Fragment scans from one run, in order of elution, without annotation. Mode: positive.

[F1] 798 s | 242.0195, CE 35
151.977 ; intensité 46
193.990 ; intensité 45
194.987 ; intensité 191
195.988 ; intensité 944
210.965 ; intensité 72
212.001 ; intensité 61
212.997 ; intensité 193
213.978 ; intensité 44
213.998 ; intensité 1000
214.922 ; intensité 39
218.966 ; intensité 311
219.004 ; intensité 461
237.014 ; intensité 364
242.019 ; intensité 89

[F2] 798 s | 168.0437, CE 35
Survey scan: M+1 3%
84.012 ; intensité 73
102.022 ; intensité 765
120.033 ; intensité 618
122.012 ; intensité 308
125.038 ; intensité 63
127.017 ; intensité 36
140.004 ; intensité 41
140.022 ; intensité 153
143.049 ; intensité 61
145.028 ; intensité 1000
163.020 ; intensité 98
163.038 ; intensité 390
168.044 ; intensité 139

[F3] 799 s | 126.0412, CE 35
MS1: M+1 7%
58.953 ; intensité 104
84.960 ; intensité 115
85.051 ; intensité 148
100.025 ; intensité 213
101.025 ; intensité 692
102.022 ; intensité 1000
103.026 ; intensité 903
119.036 ; intensité 620
120.014 ; intensité 123
120.032 ; intensité 787
121.015 ; intensité 746
121.032 ; intensité 116
121.036 ; intensité 757
126.042 ; intensité 104

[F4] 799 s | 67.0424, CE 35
61.792 ; intensité 357
67.042 ; intensité 1000

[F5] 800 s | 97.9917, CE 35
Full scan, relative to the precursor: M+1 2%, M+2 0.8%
56.966 ; intensité 1000

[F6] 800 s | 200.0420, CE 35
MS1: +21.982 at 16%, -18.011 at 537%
113.108 ; intensité 141
132.966 ; intensité 118
134.999 ; intensité 147
136.000 ; intensité 689
150.976 ; intensité 330
152.974 ; intensité 251
154.010 ; intensité 785
159.016 ; intensité 622
168.987 ; intensité 133
170.985 ; intensité 101
176.026 ; intensité 131
177.026 ; intensité 1000
194.987 ; intensité 765
200.043 ; intensité 123

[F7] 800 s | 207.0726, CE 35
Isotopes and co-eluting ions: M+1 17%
57.021 ; intensité 104
94.975 ; intensité 99
100.025 ; intensité 295
118.035 ; intensité 269
143.030 ; intensité 1000
161.041 ; intensité 409
166.047 ; intensité 192
182.190 ; intensité 118
198.971 ; intensité 146

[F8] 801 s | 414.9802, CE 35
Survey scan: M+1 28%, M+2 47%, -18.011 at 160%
63.077 ; intensité 179
103.957 ; intensité 190
119.086 ; intensité 483
125.036 ; intensité 175
129.847 ; intensité 176
197.014 ; intensité 224
221.168 ; intensité 433
221.180 ; intensité 345
238.811 ; intensité 193
251.981 ; intensité 1000
274.996 ; intensité 396
292.958 ; intensité 222
344.886 ; intensité 320
391.927 ; intensité 275

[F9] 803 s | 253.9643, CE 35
55.931 ; intensité 42
71.988 ; intensité 47
80.895 ; intensité 50
155.108 ; intensité 60
195.113 ; intensité 49
212.938 ; intensité 850
230.949 ; intensité 1000
248.947 ; intensité 683
253.965 ; intensité 119

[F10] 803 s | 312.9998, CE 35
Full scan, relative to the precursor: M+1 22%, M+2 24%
91.055 ; intensité 917
134.999 ; intensité 367
149.023 ; intensité 271
153.009 ; intensité 530
158.015 ; intensité 807
176.025 ; intensité 1000
181.031 ; intensité 307
199.041 ; intensité 300
221.097 ; intensité 193
221.108 ; intensité 132
286.905 ; intensité 232
289.926 ; intensité 291
289.941 ; intensité 238
304.916 ; intensité 161

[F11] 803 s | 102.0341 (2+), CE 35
56.966 ; intensité 430
58.066 ; intensité 111
60.958 ; intensité 1000
67.511 ; intensité 187
70.013 ; intensité 57
74.061 ; intensité 226
74.097 ; intensité 366
76.516 ; intensité 88
79.018 ; intensité 426
88.024 ; intensité 294
90.526 ; intensité 76
97.008 ; intensité 66
128.663 ; intensité 43
184.251 ; intensité 42

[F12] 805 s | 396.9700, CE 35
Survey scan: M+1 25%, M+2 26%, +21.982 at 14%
168.103 ; intensité 261
192.989 ; intensité 1000
194.006 ; intensité 273
211.000 ; intensité 775
216.005 ; intensité 902
234.016 ; intensité 539
235.142 ; intensité 306
327.268 ; intensité 261
329.908 ; intensité 329
370.897 ; intensité 349
372.159 ; intensité 266

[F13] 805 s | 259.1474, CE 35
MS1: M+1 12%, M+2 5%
57.071 ; intensité 80
115.973 ; intensité 73
149.113 ; intensité 79
209.968 ; intensité 152
212.962 ; intensité 125
212.976 ; intensité 1000
217.159 ; intensité 134
235.992 ; intensité 837
236.770 ; intensité 73
248.991 ; intensité 87

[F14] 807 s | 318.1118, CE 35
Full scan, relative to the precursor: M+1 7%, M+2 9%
219.017 ; intensité 126
220.083 ; intensité 114
230.033 ; intensité 126
248.044 ; intensité 466
254.033 ; intensité 218
268.048 ; intensité 90
270.065 ; intensité 190
272.044 ; intensité 158
272.080 ; intensité 173
288.075 ; intensité 185
290.090 ; intensité 763
295.096 ; intensité 703
313.107 ; intensité 1000
318.112 ; intensité 191

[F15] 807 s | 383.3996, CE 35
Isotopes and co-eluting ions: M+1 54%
52.050 ; intensité 181
123.949 ; intensité 177
137.138 ; intensité 166
193.134 ; intensité 282
248.947 ; intensité 244
266.957 ; intensité 1000
267.958 ; intensité 268
286.120 ; intensité 187
289.973 ; intensité 263
290.925 ; intensité 354
308.936 ; intensité 497
330.404 ; intensité 198
379.459 ; intensité 240

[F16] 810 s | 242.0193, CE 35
150.976 ; intensité 57
194.987 ; intensité 169
195.988 ; intensité 1000
210.964 ; intensité 85
212.997 ; intensité 139
213.977 ; intensité 48
213.998 ; intensité 878
215.098 ; intensité 327
218.003 ; intensité 76
218.966 ; intensité 307
219.004 ; intensité 407
236.013 ; intensité 65
237.014 ; intensité 366
242.020 ; intensité 57

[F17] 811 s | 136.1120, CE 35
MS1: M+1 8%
121.089 ; intensité 20
136.112 ; intensité 1000

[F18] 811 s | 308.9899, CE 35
57.019 ; intensité 64
84.877 ; intensité 59
130.050 ; intensité 65
163.981 ; intensité 56
175.793 ; intensité 57
191.207 ; intensité 67
192.989 ; intensité 1000
203.837 ; intensité 63
211.000 ; intensité 892
214.971 ; intensité 100
215.972 ; intensité 256
216.006 ; intensité 746
234.016 ; intensité 496
239.021 ; intensité 252

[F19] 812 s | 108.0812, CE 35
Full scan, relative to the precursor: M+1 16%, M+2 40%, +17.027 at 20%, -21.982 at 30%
53.132 ; intensité 17
55.328 ; intensité 16
56.617 ; intensité 19
59.656 ; intensité 17
61.178 ; intensité 18
64.264 ; intensité 17
66.307 ; intensité 22
66.395 ; intensité 18
69.119 ; intensité 18
69.149 ; intensité 16
75.197 ; intensité 20
82.589 ; intensité 17
97.708 ; intensité 16
108.081 ; intensité 1000

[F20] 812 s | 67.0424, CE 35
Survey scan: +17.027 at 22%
53.068 ; intensité 917
56.842 ; intensité 983
62.183 ; intensité 1000

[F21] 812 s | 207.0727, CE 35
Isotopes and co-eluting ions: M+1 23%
65.907 ; intensité 127
78.058 ; intensité 123
100.025 ; intensité 448
116.859 ; intensité 104
118.035 ; intensité 306
143.030 ; intensité 1000
151.015 ; intensité 99
152.961 ; intensité 106
161.041 ; intensité 234
198.971 ; intensité 277

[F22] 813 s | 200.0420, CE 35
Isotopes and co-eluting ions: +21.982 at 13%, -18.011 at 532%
132.966 ; intensité 108
134.999 ; intensité 152
136.000 ; intensité 755
150.976 ; intensité 357
151.978 ; intensité 104
152.973 ; intensité 230
153.009 ; intensité 154
154.010 ; intensité 788
158.015 ; intensité 97
159.016 ; intensité 610
173.993 ; intensité 98
177.026 ; intensité 936
194.987 ; intensité 1000
200.042 ; intensité 130

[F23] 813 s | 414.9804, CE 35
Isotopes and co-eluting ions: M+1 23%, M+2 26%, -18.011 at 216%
107.055 ; intensité 108
119.086 ; intensité 498
157.135 ; intensité 107
214.056 ; intensité 1000
214.069 ; intensité 580
234.799 ; intensité 113
251.981 ; intensité 522
254.976 ; intensité 131
271.862 ; intensité 112
274.960 ; intensité 124
274.997 ; intensité 142
292.957 ; intensité 132
344.883 ; intensité 195
391.929 ; intensité 167

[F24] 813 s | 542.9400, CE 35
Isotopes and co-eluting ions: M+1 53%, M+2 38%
53.067 ; intensité 386
67.916 ; intensité 331
157.923 ; intensité 367
179.001 ; intensité 381
247.813 ; intensité 337
250.981 ; intensité 819
273.994 ; intensité 562
291.960 ; intensité 1000
339.109 ; intensité 384
348.307 ; intensité 371
350.029 ; intensité 404
375.430 ; intensité 348
410.141 ; intensité 418
474.739 ; intensité 351

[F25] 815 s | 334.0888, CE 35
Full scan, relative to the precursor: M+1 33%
52.936 ; intensité 47
79.013 ; intensité 53
113.994 ; intensité 56
195.769 ; intensité 61
226.988 ; intensité 83
236.078 ; intensité 101
286.042 ; intensité 70
288.057 ; intensité 1000
304.052 ; intensité 109
306.068 ; intensité 837
308.759 ; intensité 62
311.073 ; intensité 208
329.085 ; intensité 73

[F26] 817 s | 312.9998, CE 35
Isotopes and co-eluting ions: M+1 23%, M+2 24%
91.055 ; intensité 982
134.999 ; intensité 337
149.024 ; intensité 342
153.010 ; intensité 224
158.015 ; intensité 733
176.025 ; intensité 1000
181.031 ; intensité 178
199.042 ; intensité 438
214.995 ; intensité 192
221.101 ; intensité 313
286.907 ; intensité 219
289.926 ; intensité 208
289.942 ; intensité 220
307.939 ; intensité 293

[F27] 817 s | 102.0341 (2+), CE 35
56.966 ; intensité 435
58.066 ; intensité 98
58.505 ; intensité 50
60.958 ; intensité 1000
67.511 ; intensité 130
72.081 ; intensité 52
74.061 ; intensité 220
74.097 ; intensité 259
76.516 ; intensité 129
79.018 ; intensité 420
88.024 ; intensité 302
90.526 ; intensité 49
97.008 ; intensité 125
99.531 ; intensité 49

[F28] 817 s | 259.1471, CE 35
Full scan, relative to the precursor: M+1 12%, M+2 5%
114.025 ; intensité 94
133.101 ; intensité 115
209.248 ; intensité 97
209.967 ; intensité 137
212.961 ; intensité 257
212.976 ; intensité 967
212.988 ; intensité 155
216.068 ; intensité 84
217.159 ; intensité 140
230.986 ; intensité 121
231.175 ; intensité 117
235.992 ; intensité 1000
253.979 ; intensité 152

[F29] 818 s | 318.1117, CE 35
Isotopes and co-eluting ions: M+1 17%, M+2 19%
201.007 ; intensité 70
219.017 ; intensité 122
230.033 ; intensité 164
248.044 ; intensité 461
254.033 ; intensité 229
268.048 ; intensité 103
270.064 ; intensité 190
272.044 ; intensité 165
272.080 ; intensité 163
288.074 ; intensité 182
290.090 ; intensité 725
295.096 ; intensité 699
313.106 ; intensité 1000
318.112 ; intensité 182

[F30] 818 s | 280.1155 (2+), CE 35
209.092 ; intensité 36
211.089 ; intensité 25
212.939 ; intensité 25
225.087 ; intensité 31
228.596 ; intensité 36
230.948 ; intensité 27
241.100 ; intensité 54
245.113 ; intensité 31
250.609 ; intensité 58
251.981 ; intensité 129
252.977 ; intensité 22
257.095 ; intensité 23
257.113 ; intensité 43
280.116 ; intensité 1000

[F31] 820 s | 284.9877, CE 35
132.052 ; intensité 416
150.976 ; intensité 413
182.180 ; intensité 376
184.226 ; intensité 437
218.777 ; intensité 1000
218.997 ; intensité 390
242.002 ; intensité 375

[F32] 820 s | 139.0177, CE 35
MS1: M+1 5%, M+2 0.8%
56.966 ; intensité 1000
61.952 ; intensité 91
76.042 ; intensité 107
89.918 ; intensité 95
97.992 ; intensité 130
116.002 ; intensité 174
134.013 ; intensité 154

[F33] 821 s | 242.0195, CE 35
151.977 ; intensité 73
172.116 ; intensité 54
194.987 ; intensité 205
195.962 ; intensité 53
195.988 ; intensité 985
210.964 ; intensité 77
212.998 ; intensité 186
213.978 ; intensité 54
213.998 ; intensité 1000
218.966 ; intensité 357
219.004 ; intensité 540
234.016 ; intensité 53
236.014 ; intensité 70
237.014 ; intensité 473

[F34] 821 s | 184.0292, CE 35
117.051 ; intensité 206
118.035 ; intensité 112
119.988 ; intensité 151
135.062 ; intensité 145
136.045 ; intensité 100
136.996 ; intensité 339
137.997 ; intensité 1000
155.007 ; intensité 397
156.008 ; intensité 966
161.013 ; intensité 364
161.041 ; intensité 253
178.023 ; intensité 147
179.024 ; intensité 492
179.051 ; intensité 97

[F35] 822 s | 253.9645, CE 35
51.050 ; intensité 42
128.827 ; intensité 44
183.895 ; intensité 49
193.024 ; intensité 53
212.938 ; intensité 868
222.043 ; intensité 58
230.949 ; intensité 1000
248.947 ; intensité 613
253.964 ; intensité 189

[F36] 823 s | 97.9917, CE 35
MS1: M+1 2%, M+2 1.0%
56.966 ; intensité 1000

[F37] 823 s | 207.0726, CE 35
54.950 ; intensité 102
57.922 ; intensité 112
59.058 ; intensité 110
100.025 ; intensité 437
118.035 ; intensité 221
137.957 ; intensité 116
143.030 ; intensité 1000
161.041 ; intensité 432
166.046 ; intensité 137
190.834 ; intensité 117
198.971 ; intensité 187

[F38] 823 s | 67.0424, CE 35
53.390 ; intensité 502
53.858 ; intensité 473
55.952 ; intensité 517
55.994 ; intensité 456
56.889 ; intensité 479
60.481 ; intensité 509
63.382 ; intensité 487
63.524 ; intensité 523
64.442 ; intensité 418
67.042 ; intensité 1000

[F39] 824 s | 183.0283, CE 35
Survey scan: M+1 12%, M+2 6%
110.072 ; intensité 41
118.986 ; intensité 36
136.000 ; intensité 42
136.996 ; intensité 802
153.010 ; intensité 34
154.010 ; intensité 48
155.007 ; intensité 1000
160.012 ; intensité 306
178.023 ; intensité 479
183.028 ; intensité 40

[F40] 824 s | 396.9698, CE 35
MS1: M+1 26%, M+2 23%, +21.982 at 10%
50.059 ; intensité 82
64.035 ; intensité 82
159.080 ; intensité 81
192.989 ; intensité 343
204.061 ; intensité 76
211.000 ; intensité 164
214.145 ; intensité 1000
216.006 ; intensité 280
234.016 ; intensité 280
239.021 ; intensité 95
258.751 ; intensité 73
301.977 ; intensité 171
329.909 ; intensité 145
370.897 ; intensité 139

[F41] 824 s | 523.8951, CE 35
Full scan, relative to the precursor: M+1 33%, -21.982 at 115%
51.012 ; intensité 195
63.947 ; intensité 255
66.988 ; intensité 298
75.910 ; intensité 210
95.083 ; intensité 211
102.034 ; intensité 199
112.010 ; intensité 208
202.863 ; intensité 225
272.962 ; intensité 1000
309.126 ; intensité 209
344.276 ; intensité 265
377.767 ; intensité 219
386.899 ; intensité 263
496.143 ; intensité 223

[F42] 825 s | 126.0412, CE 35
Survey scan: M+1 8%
84.927 ; intensité 133
84.960 ; intensité 115
85.052 ; intensité 222
100.025 ; intensité 118
101.025 ; intensité 835
102.022 ; intensité 921
103.019 ; intensité 163
103.026 ; intensité 1000
119.036 ; intensité 632
120.014 ; intensité 224
120.033 ; intensité 900
121.015 ; intensité 853
121.032 ; intensité 110
121.036 ; intensité 667

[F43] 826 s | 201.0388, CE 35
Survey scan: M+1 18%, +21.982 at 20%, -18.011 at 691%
134.999 ; intensité 110
136.959 ; intensité 187
136.996 ; intensité 464
154.969 ; intensité 578
154.998 ; intensité 157
155.007 ; intensité 472
160.012 ; intensité 429
172.973 ; intensité 117
176.025 ; intensité 141
177.986 ; intensité 110
178.005 ; intensité 190
178.023 ; intensité 1000
195.988 ; intensité 268
196.012 ; intensité 110

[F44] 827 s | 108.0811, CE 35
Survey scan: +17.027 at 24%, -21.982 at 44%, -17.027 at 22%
51.141 ; intensité 16
56.877 ; intensité 18
59.929 ; intensité 18
61.524 ; intensité 18
72.223 ; intensité 16
72.295 ; intensité 17
75.422 ; intensité 18
75.429 ; intensité 20
85.691 ; intensité 16
108.081 ; intensité 1000

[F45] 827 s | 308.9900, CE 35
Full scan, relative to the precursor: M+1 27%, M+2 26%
59.080 ; intensité 42
59.909 ; intensité 39
104.977 ; intensité 46
121.873 ; intensité 55
147.933 ; intensité 49
192.989 ; intensité 1000
211.000 ; intensité 695
215.972 ; intensité 188
216.005 ; intensité 650
234.016 ; intensité 331
239.022 ; intensité 268
257.031 ; intensité 64
283.076 ; intensité 54

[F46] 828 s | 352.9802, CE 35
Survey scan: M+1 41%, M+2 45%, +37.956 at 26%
53.055 ; intensité 99
63.916 ; intensité 101
122.011 ; intensité 111
125.835 ; intensité 110
133.131 ; intensité 99
192.989 ; intensité 1000
211.000 ; intensité 842
216.005 ; intensité 990
234.016 ; intensité 719
239.021 ; intensité 430
326.885 ; intensité 124
332.370 ; intensité 120
345.156 ; intensité 114

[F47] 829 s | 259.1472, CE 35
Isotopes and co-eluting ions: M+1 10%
143.864 ; intensité 93
194.951 ; intensité 104
194.965 ; intensité 113
203.976 ; intensité 96
206.995 ; intensité 86
209.967 ; intensité 253
212.961 ; intensité 308
212.976 ; intensité 1000
212.988 ; intensité 145
217.159 ; intensité 108
235.992 ; intensité 829
253.979 ; intensité 142

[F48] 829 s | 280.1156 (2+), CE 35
209.092 ; intensité 34
212.938 ; intensité 44
215.998 ; intensité 47
225.087 ; intensité 33
230.949 ; intensité 44
233.970 ; intensité 30
241.100 ; intensité 46
248.090 ; intensité 28
250.610 ; intensité 34
251.980 ; intensité 166
257.113 ; intensité 46
274.959 ; intensité 30
274.996 ; intensité 32
280.116 ; intensité 1000

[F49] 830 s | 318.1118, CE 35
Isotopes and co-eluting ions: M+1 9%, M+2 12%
215.840 ; intensité 90
219.016 ; intensité 77
230.033 ; intensité 106
248.043 ; intensité 396
254.033 ; intensité 206
268.048 ; intensité 96
270.064 ; intensité 175
272.043 ; intensité 154
272.079 ; intensité 137
288.074 ; intensité 184
290.090 ; intensité 672
295.096 ; intensité 770
313.106 ; intensité 1000
318.112 ; intensité 164

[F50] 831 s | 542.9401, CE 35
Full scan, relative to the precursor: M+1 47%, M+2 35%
50.898 ; intensité 277
63.072 ; intensité 304
79.896 ; intensité 302
101.931 ; intensité 309
139.050 ; intensité 340
150.046 ; intensité 322
190.033 ; intensité 327
250.980 ; intensité 734
291.960 ; intensité 1000
302.002 ; intensité 312
384.910 ; intensité 349
398.079 ; intensité 383
446.888 ; intensité 350

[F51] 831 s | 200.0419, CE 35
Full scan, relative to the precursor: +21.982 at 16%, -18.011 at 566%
57.071 ; intensité 97
75.101 ; intensité 90
119.019 ; intensité 139
132.992 ; intensité 94
134.999 ; intensité 131
136.000 ; intensité 587
150.977 ; intensité 269
152.974 ; intensité 164
153.010 ; intensité 203
154.010 ; intensité 772
159.016 ; intensité 630
177.026 ; intensité 1000
194.987 ; intensité 866
200.043 ; intensité 136

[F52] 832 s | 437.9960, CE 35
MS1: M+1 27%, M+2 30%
89.060 ; intensité 195
169.801 ; intensité 140
197.223 ; intensité 137
203.938 ; intensité 132
208.100 ; intensité 135
218.154 ; intensité 269
218.166 ; intensité 589
251.981 ; intensité 305
274.960 ; intensité 1000
274.997 ; intensité 222
295.244 ; intensité 139
301.977 ; intensité 145
322.836 ; intensité 149
379.229 ; intensité 160

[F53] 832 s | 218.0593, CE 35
113.970 ; intensité 148
144.111 ; intensité 147
194.986 ; intensité 1000
212.961 ; intensité 203
212.998 ; intensité 571

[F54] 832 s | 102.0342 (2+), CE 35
56.966 ; intensité 410
58.066 ; intensité 51
59.061 ; intensité 48
60.958 ; intensité 1000
67.511 ; intensité 113
70.013 ; intensité 85
74.061 ; intensité 218
74.097 ; intensité 214
76.516 ; intensité 104
79.018 ; intensité 554
88.024 ; intensité 351
97.008 ; intensité 187
99.532 ; intensité 59
120.024 ; intensité 56

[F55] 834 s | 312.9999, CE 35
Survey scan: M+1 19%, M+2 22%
72.048 ; intensité 113
91.055 ; intensité 974
134.999 ; intensité 383
149.023 ; intensité 346
153.010 ; intensité 355
158.015 ; intensité 677
176.025 ; intensité 1000
181.031 ; intensité 302
199.042 ; intensité 478
278.932 ; intensité 111
286.907 ; intensité 190
289.927 ; intensité 334
304.918 ; intensité 143
307.938 ; intensité 269

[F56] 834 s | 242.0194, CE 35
151.977 ; intensité 71
194.987 ; intensité 241
195.961 ; intensité 72
195.988 ; intensité 1000
210.966 ; intensité 57
212.997 ; intensité 226
213.998 ; intensité 1000
217.189 ; intensité 226
218.003 ; intensité 79
218.966 ; intensité 320
219.004 ; intensité 584
236.995 ; intensité 55
237.014 ; intensité 435
242.019 ; intensité 85

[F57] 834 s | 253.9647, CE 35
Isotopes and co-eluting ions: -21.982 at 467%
75.921 ; intensité 44
106.019 ; intensité 46
116.064 ; intensité 54
159.826 ; intensité 54
212.938 ; intensité 938
230.949 ; intensité 1000
248.947 ; intensité 726
253.965 ; intensité 175

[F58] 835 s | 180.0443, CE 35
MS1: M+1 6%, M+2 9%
116.989 ; intensité 75
134.999 ; intensité 999
153.009 ; intensité 1000
158.015 ; intensité 355
176.025 ; intensité 524

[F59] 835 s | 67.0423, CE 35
61.679 ; intensité 454
64.511 ; intensité 428
67.042 ; intensité 1000

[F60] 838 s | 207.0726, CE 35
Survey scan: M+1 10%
66.005 ; intensité 112
78.872 ; intensité 107
100.025 ; intensité 385
118.035 ; intensité 186
120.014 ; intensité 114
143.030 ; intensité 1000
161.041 ; intensité 323
166.045 ; intensité 120
172.855 ; intensité 98
184.056 ; intensité 101
203.857 ; intensité 121

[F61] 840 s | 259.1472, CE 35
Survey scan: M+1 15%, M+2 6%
126.029 ; intensité 89
126.066 ; intensité 77
189.875 ; intensité 82
209.968 ; intensité 227
212.962 ; intensité 217
212.976 ; intensité 1000
215.043 ; intensité 953
217.158 ; intensité 125
235.961 ; intensité 83
235.992 ; intensité 875
253.979 ; intensité 160

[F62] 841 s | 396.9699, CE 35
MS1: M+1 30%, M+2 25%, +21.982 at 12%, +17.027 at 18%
69.011 ; intensité 209
80.956 ; intensité 224
97.019 ; intensité 246
192.989 ; intensité 1000
211.000 ; intensité 714
216.005 ; intensité 902
224.810 ; intensité 465
234.016 ; intensité 715
239.021 ; intensité 360
312.147 ; intensité 221
329.909 ; intensité 360
370.898 ; intensité 317

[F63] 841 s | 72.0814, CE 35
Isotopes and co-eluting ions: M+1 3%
55.055 ; intensité 162
57.058 ; intensité 52
72.081 ; intensité 1000

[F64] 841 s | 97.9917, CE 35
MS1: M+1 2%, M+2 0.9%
56.966 ; intensité 1000

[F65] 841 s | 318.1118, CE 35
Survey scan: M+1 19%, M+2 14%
214.058 ; intensité 172
219.017 ; intensité 104
230.033 ; intensité 147
248.044 ; intensité 479
254.033 ; intensité 252
268.048 ; intensité 91
270.064 ; intensité 202
272.044 ; intensité 158
272.080 ; intensité 177
288.075 ; intensité 160
290.090 ; intensité 776
295.096 ; intensité 708
313.106 ; intensité 1000
318.112 ; intensité 178

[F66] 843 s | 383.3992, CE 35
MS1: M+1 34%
60.962 ; intensité 268
193.134 ; intensité 370
239.738 ; intensité 258
248.948 ; intensité 558
266.958 ; intensité 1000
267.959 ; intensité 368
289.927 ; intensité 350
290.924 ; intensité 551
308.935 ; intensité 622
324.164 ; intensité 275

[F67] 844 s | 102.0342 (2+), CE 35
56.966 ; intensité 468
58.066 ; intensité 84
59.061 ; intensité 54
60.958 ; intensité 1000
67.511 ; intensité 168
72.601 ; intensité 60
74.061 ; intensité 211
74.097 ; intensité 283
76.516 ; intensité 108
79.018 ; intensité 467
88.024 ; intensité 391
97.008 ; intensité 183
120.024 ; intensité 49
168.660 ; intensité 48

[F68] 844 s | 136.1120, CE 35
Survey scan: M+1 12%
121.089 ; intensité 22
136.112 ; intensité 1000

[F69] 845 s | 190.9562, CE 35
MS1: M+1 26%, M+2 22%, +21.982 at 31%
54.995 ; intensité 50
108.904 ; intensité 98
117.074 ; intensité 71
141.967 ; intensité 47
148.112 ; intensité 61
190.956 ; intensité 1000

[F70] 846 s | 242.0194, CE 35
172.116 ; intensité 55
194.987 ; intensité 184
195.988 ; intensité 1000
210.964 ; intensité 62
212.998 ; intensité 168
213.998 ; intensité 855
215.766 ; intensité 264
216.969 ; intensité 56
218.956 ; intensité 51
218.966 ; intensité 272
219.004 ; intensité 490
236.994 ; intensité 51
237.015 ; intensité 275
242.020 ; intensité 49

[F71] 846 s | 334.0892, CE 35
70.983 ; intensité 55
214.995 ; intensité 58
254.993 ; intensité 54
270.047 ; intensité 79
283.891 ; intensité 52
286.042 ; intensité 116
288.057 ; intensité 1000
299.956 ; intensité 53
306.068 ; intensité 766
311.073 ; intensité 105
314.340 ; intensité 61
327.986 ; intensité 59
329.085 ; intensité 74
331.662 ; intensité 57

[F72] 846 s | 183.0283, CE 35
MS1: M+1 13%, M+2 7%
110.072 ; intensité 43
118.986 ; intensité 40
136.000 ; intensité 36
136.996 ; intensité 828
154.010 ; intensité 52
155.007 ; intensité 1000
160.012 ; intensité 325
178.023 ; intensité 516
183.028 ; intensité 32

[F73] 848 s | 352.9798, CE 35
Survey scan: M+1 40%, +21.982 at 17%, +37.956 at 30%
107.971 ; intensité 84
165.045 ; intensité 88
192.989 ; intensité 1000
199.188 ; intensité 78
204.017 ; intensité 95
211.000 ; intensité 686
216.005 ; intensité 569
217.184 ; intensité 292
217.196 ; intensité 233
234.016 ; intensité 650
239.021 ; intensité 278
293.205 ; intensité 83
326.887 ; intensité 147
341.748 ; intensité 95

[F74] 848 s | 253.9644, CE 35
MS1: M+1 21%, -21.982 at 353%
63.885 ; intensité 42
184.977 ; intensité 45
208.854 ; intensité 54
212.938 ; intensité 967
226.986 ; intensité 54
230.949 ; intensité 1000
248.947 ; intensité 725
253.965 ; intensité 204

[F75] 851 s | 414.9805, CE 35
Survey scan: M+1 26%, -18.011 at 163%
53.960 ; intensité 186
58.041 ; intensité 207
59.011 ; intensité 181
94.120 ; intensité 202
119.086 ; intensité 766
134.087 ; intensité 191
214.877 ; intensité 250
233.970 ; intensité 224
250.980 ; intensité 233
251.981 ; intensité 1000
254.976 ; intensité 274
274.997 ; intensité 377
292.959 ; intensité 275
391.928 ; intensité 253

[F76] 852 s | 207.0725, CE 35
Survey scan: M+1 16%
100.025 ; intensité 289
107.872 ; intensité 125
118.035 ; intensité 261
126.971 ; intensité 103
143.030 ; intensité 1000
161.041 ; intensité 310
166.046 ; intensité 142
170.020 ; intensité 93
192.117 ; intensité 99
198.971 ; intensité 146

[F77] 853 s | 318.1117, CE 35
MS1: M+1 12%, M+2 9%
219.017 ; intensité 89
230.033 ; intensité 109
248.044 ; intensité 510
254.033 ; intensité 254
268.049 ; intensité 73
270.064 ; intensité 200
272.044 ; intensité 142
272.080 ; intensité 179
286.059 ; intensité 50
288.075 ; intensité 145
290.090 ; intensité 766
295.096 ; intensité 835
313.107 ; intensité 1000
318.111 ; intensité 119

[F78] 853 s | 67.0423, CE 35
56.618 ; intensité 783
59.205 ; intensité 1000
67.042 ; intensité 947

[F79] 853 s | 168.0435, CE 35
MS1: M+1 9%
78.022 ; intensité 38
84.012 ; intensité 64
102.022 ; intensité 806
104.001 ; intensité 44
120.033 ; intensité 660
122.012 ; intensité 331
125.038 ; intensité 60
140.022 ; intensité 157
143.049 ; intensité 61
145.028 ; intensité 1000
163.020 ; intensité 79
163.038 ; intensité 359
168.043 ; intensité 103

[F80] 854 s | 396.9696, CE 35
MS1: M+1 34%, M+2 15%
57.036 ; intensité 244
148.962 ; intensité 323
184.838 ; intensité 251
192.989 ; intensité 920
211.000 ; intensité 766
216.005 ; intensité 1000
226.980 ; intensité 235
234.016 ; intensité 616
247.799 ; intensité 240
370.897 ; intensité 476

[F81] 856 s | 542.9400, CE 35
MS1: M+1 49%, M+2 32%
69.954 ; intensité 300
221.124 ; intensité 347
221.135 ; intensité 819
250.980 ; intensité 1000
291.960 ; intensité 644
305.010 ; intensité 353

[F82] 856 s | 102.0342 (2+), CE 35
56.966 ; intensité 379
58.066 ; intensité 105
60.958 ; intensité 1000
67.511 ; intensité 143
74.061 ; intensité 239
74.097 ; intensité 253
76.516 ; intensité 87
79.019 ; intensité 493
88.024 ; intensité 341
90.526 ; intensité 116
97.008 ; intensité 403
97.029 ; intensité 53
120.024 ; intensité 89
123.672 ; intensité 57

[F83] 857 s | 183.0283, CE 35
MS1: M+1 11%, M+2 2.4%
110.072 ; intensité 38
118.986 ; intensité 31
136.000 ; intensité 41
136.996 ; intensité 799
154.010 ; intensité 42
155.007 ; intensité 1000
160.012 ; intensité 330
178.023 ; intensité 521
183.028 ; intensité 37

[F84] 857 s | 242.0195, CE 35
126.111 ; intensité 55
194.987 ; intensité 181
195.988 ; intensité 1000
210.964 ; intensité 64
212.002 ; intensité 59
212.998 ; intensité 192
213.998 ; intensité 847
218.003 ; intensité 59
218.786 ; intensité 171
218.966 ; intensité 307
219.004 ; intensité 535
236.013 ; intensité 96
237.014 ; intensité 476
242.021 ; intensité 85

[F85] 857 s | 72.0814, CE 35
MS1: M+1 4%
55.055 ; intensité 166
57.058 ; intensité 64
72.081 ; intensité 1000

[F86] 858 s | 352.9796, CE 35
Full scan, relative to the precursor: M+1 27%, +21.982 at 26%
82.005 ; intensité 135
192.989 ; intensité 956
211.000 ; intensité 850
215.843 ; intensité 989
216.005 ; intensité 1000
234.015 ; intensité 565
239.021 ; intensité 251
291.002 ; intensité 110
320.112 ; intensité 117
326.886 ; intensité 169

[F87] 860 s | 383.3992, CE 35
60.063 ; intensité 257
61.965 ; intensité 293
86.908 ; intensité 283
103.920 ; intensité 299
124.019 ; intensité 297
193.134 ; intensité 377
248.947 ; intensité 534
266.958 ; intensité 1000
267.958 ; intensité 530
282.935 ; intensité 427
290.925 ; intensité 784
307.939 ; intensité 322
308.935 ; intensité 801

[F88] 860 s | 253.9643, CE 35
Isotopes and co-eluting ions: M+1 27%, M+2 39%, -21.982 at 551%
60.946 ; intensité 48
67.966 ; intensité 44
84.007 ; intensité 43
89.031 ; intensité 48
127.144 ; intensité 53
189.791 ; intensité 49
192.817 ; intensité 44
204.977 ; intensité 49
212.938 ; intensité 882
230.949 ; intensité 1000
248.947 ; intensité 819
251.989 ; intensité 49
253.965 ; intensité 112

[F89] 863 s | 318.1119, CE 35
201.006 ; intensité 76
219.017 ; intensité 94
230.033 ; intensité 133
248.044 ; intensité 465
254.033 ; intensité 267
268.049 ; intensité 112
270.065 ; intensité 206
272.043 ; intensité 131
272.080 ; intensité 171
288.075 ; intensité 154
290.090 ; intensité 796
295.096 ; intensité 723
313.106 ; intensité 1000
318.112 ; intensité 160

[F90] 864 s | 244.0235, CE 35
82.014 ; intensité 51
100.025 ; intensité 341
118.035 ; intensité 289
179.981 ; intensité 424
197.992 ; intensité 1000
202.997 ; intensité 153
214.955 ; intensité 33
215.957 ; intensité 240
221.008 ; intensité 212
233.967 ; intensité 201
238.935 ; intensité 104
238.973 ; intensité 215

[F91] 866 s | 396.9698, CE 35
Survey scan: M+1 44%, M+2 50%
87.070 ; intensité 232
192.990 ; intensité 234
195.947 ; intensité 222
203.975 ; intensité 224
215.820 ; intensité 190
218.061 ; intensité 1000
227.209 ; intensité 214
257.919 ; intensité 273
275.930 ; intensité 382
293.928 ; intensité 257
386.891 ; intensité 325

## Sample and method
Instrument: Q Exactive
Study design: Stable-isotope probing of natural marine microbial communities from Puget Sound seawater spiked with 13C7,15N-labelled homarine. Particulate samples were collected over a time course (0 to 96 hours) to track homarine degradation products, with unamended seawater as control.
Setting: Puget Sound seawater, 8 m depth, summer
Latitude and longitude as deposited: 48.15 N, 123.01 W
Dose: 90 nM
Material: marine particulate matter on filter
Time: 0 hours
Treatment: 13C7,15N-labelled homarine
Method: HILIC positive mode DDA
Dataset: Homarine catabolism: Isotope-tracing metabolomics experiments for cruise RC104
